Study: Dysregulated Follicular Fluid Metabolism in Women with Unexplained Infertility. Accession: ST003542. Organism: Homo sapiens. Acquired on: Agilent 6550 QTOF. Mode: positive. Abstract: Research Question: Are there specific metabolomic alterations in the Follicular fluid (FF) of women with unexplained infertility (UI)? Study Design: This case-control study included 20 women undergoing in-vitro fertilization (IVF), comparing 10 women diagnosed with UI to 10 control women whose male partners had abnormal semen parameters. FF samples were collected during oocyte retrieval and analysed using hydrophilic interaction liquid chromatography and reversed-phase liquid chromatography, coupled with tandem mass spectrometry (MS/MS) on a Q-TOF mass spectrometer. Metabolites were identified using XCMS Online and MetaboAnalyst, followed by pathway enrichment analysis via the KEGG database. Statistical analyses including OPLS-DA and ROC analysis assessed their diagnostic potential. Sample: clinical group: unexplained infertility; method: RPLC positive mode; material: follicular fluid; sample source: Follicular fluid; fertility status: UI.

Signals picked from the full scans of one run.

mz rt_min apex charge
229.193 12.24 9.5e3 -
149.131 12.24 9.2e3 -
706.775 12.24 7.5e3 1
273.256 12.24 7.3e3 -
201.162 12.24 6.1e3 -
159.116 12.24 5.8e3 -
245.225 12.24 4.8e3 -
299.271 12.24 4.6e3 -
205.194 12.24 3.7e3 -
482.525 12.24 3.5e3 -
173.131 12.24 3.2e3 -
895.697 12.24 2.9e3 1
103.054 12.24 2.8e3 -
892.672 12.24 2.5e3 -
979.843 12.24 2.3e3 -
177.163 12.24 2.2e3 -
833.646 12.29 1.7e4 1
692.759 12.29 1.6e4 1
429.369 12.29 1.1e4 -
900.678 12.29 1.1e4 1
393.283 12.29 8.3e3 -
734.805 12.29 6.9e3 -
808.628 12.29 6.2e3 -
109.101 12.29 5.8e3 -
430.376 12.29 5.3e3 -
317.242 12.29 4.9e3 -
117.069 12.29 4.8e3 -
121.100 12.29 4.1e3 -
720.790 12.29 4.1e3 -
670.557 12.29 3.3e3 -
898.653 12.29 3.2e3 -
538.586 12.33 1.1e4 1
748.822 12.33 7.3e3 1
247.240 12.33 4.6e3 -
131.084 12.33 4.0e3 -
687.545 12.33 3.4e3 -
928.712 12.33 2.5e3 -
821.644 12.40 7.0e3 -
776.852 12.40 6.5e3 1
505.026 12.40 6.3e3 -
